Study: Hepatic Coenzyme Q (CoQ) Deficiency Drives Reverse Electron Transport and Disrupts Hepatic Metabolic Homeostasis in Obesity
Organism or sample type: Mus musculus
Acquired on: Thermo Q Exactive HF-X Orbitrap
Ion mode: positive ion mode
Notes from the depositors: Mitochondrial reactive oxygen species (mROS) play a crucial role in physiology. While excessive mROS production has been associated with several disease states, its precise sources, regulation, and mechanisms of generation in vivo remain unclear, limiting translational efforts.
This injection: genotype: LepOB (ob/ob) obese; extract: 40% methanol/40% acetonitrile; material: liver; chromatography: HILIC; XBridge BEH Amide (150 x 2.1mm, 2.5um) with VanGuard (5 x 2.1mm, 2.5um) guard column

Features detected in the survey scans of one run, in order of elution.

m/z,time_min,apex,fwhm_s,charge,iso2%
265.035,15.75,1.8e4,148,-,-
114.069,15.75,1.6e4,21,-,-
430.162,15.78,9.2e4,173,-,-
264.037,15.78,2.3e4,103,-,-
572.236,15.78,1.8e4,68,-,-
125.016,15.78,1.6e4,164,-,-
229.236,15.78,1.6e4,151,-,-
206.152,15.80,4.6e4,31,-,-
114.070,15.82,1.6e4,14,-,-
96.081,15.85,3.2e4,167,-,-
297.022,15.85,2.7e4,151,-,-
124.087,15.87,7.0e4,295,-,-
282.048,15.87,3.9e4,137,-,-
528.199,15.87,1.6e4,87,-,-
114.114,15.90,2.0e4,95,-,-
75.101,15.90,1.8e4,243,-,-
127.076,15.92,2.0e4,154,-,-
225.087,15.92,1.7e4,144,-,-
197.989,15.95,8.1e4,140,-,-
156.962,15.95,4.8e4,143,-,-
224.095,15.95,4.4e4,357,-,-
330.098,15.95,3.1e4,158,-,-
457.161,15.99,2.4e4,174,-,-
240.001,16.01,1.7e5,147,-,-
185.081,16.01,1.8e4,127,-,-
341.015,16.03,2.5e4,130,-,-
264.041,16.03,1.8e4,39,-,-
150.027,16.08,7.3e4,189,-,-
283.045,16.08,3.7e4,133,-,-
403.151,16.08,1.8e4,76,-,-
199.009,16.10,9.1e4,143,-,-
220.991,16.10,6.8e4,144,-,-
114.069,16.13,1.7e4,29,-,-
240.005,16.15,5.4e4,145,-,-
240.998,16.17,1.1e5,148,-,-
254.975,16.17,7.4e4,150,-,-
237.164,16.17,5.0e4,159,-,-
292.127,16.17,2.1e4,323,-,-
235.061,16.20,2.9e4,162,-,-
191.074,16.20,2.1e4,143,-,-
